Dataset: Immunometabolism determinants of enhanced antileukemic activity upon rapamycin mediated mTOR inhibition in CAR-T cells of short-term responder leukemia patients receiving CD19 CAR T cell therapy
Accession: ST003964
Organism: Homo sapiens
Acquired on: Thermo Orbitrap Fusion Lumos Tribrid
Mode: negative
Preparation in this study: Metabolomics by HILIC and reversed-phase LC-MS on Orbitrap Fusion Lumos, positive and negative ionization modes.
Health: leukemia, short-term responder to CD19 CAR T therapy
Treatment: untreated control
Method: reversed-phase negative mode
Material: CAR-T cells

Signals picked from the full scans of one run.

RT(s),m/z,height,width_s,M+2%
676,207.0121,2.0e5,4,-
676,361.1505,1.0e5,13,-
676,195.1027,8.7e4,10,-
676,231.1238,1.4e5,7,-
676,221.0819,8.5e4,5,-
677,257.1030,1.6e5,16,-
678,297.1344,2.8e5,5,-
678,259.1186,2.5e5,15,-
678,211.0975,1.4e5,10,-
678,245.1214,8.8e4,45,-
679,229.1445,1.9e5,47,-
679,327.1449,9.7e4,75,-
679,391.1974,1.3e5,103,-
679,249.0747,9.1e4,4,-
680,138.0197,3.7e5,18,-
680,375.1659,1.2e5,24,-
680,183.1026,1.1e5,7,-
680,139.1128,9.3e4,5,-
681,189.0952,1.9e5,40,-
681,275.1498,1.4e5,6,-
682,223.0284,3.1e5,5,-
682,241.0390,7.6e4,3,-
683,243.1238,4.1e5,6,-
684,151.0764,1.9e5,5,-
685,245.1394,2.5e5,6,-
685,186.9824,1.2e5,56,-
685,195.0073,1.2e5,57,-
685,219.0084,1.1e5,48,-
686,226.9949,6.9e5,75,-
686,240.1605,3.8e5,5,-
686,137.0244,1.3e5,16,-
686,205.0292,1.3e5,79,-
686,453.2342,7.6e4,33,-
686,215.1288,1.8e5,9,-
687,375.0303,2.1e5,6,-
687,421.0355,1.2e5,7,-
687,443.0174,7.8e4,12,-
688,289.1293,7.8e4,101,-
688,220.1042,4.5e5,4,-
688,188.9979,2.9e5,222,-
688,371.0592,1.9e5,6,-
688,145.0870,1.8e5,7,-
688,193.0870,1.4e5,5,-
689,258.1710,2.2e5,5,-
689,118.9267,8.3e4,4,-
689,212.9792,1.1e5,53,-
689,253.0304,8.1e4,58,-
690,301.2021,2.4e5,13,-
691,269.1393,1.3e5,6,-
691,162.9989,2.5e5,61,-
691,273.1342,2.2e5,136,-
691,315.1450,1.1e5,117,-
693,118.9266,7.9e4,2,-
693,213.1132,1.9e5,9,-
693,299.1500,1.4e5,124,-
694,211.1339,9.9e4,24,-
694,211.0000,6.2e5,37,-
694,301.1658,9.0e4,67,-
694,295.1188,7.9e4,6,-
695,158.9786,2.6e5,247,-
695,155.0714,2.3e5,9,-
695,185.0819,2.2e5,17,-
695,379.1972,8.8e4,40,-
695,345.2282,8.2e4,5,-
696,168.9894,3.3e5,59,-
696,193.0506,7.9e4,9,-
696,206.9885,4.9e5,41,-
696,281.1394,9.1e4,6,-
697,223.0284,4.1e5,5,-
697,171.1027,2.5e5,9,-
697,241.0390,7.9e4,3,-
697,465.2339,9.1e4,63,-
698,223.0953,4.2e5,5,-
698,139.1129,9.7e4,5,-
698,183.1026,8.5e4,6,-
699,196.9844,2.0e5,42,-
699,159.0072,1.2e5,119,-
699,118.9266,8.5e4,8,-
700,359.1711,9.2e4,80,-
700,256.1554,8.7e4,4,-
700,164.9273,8.2e4,170,-
700,191.1078,2.7e5,5,-
701,376.2685,9.6e4,3,-
701,273.0965,1.8e5,5,-
703,159.1027,1.8e5,6,-
704,350.0127,2.5e5,5,-
704,345.1554,1.6e5,24,-
704,289.1656,1.2e5,5,-
704,339.9836,1.1e5,4,-
704,322.0182,8.6e4,3,-
704,118.9267,8.4e4,4,-
704,313.1657,1.9e5,130,-
704,242.9434,1.6e5,196,-
704,143.0714,1.3e5,120,-
705,257.0044,4.7e5,141,-
705,221.0040,3.1e5,121,-
705,193.0094,2.8e5,33,-
705,271.0199,2.8e5,147,-
705,203.1108,2.6e5,41,-
705,187.0188,1.6e5,70,-
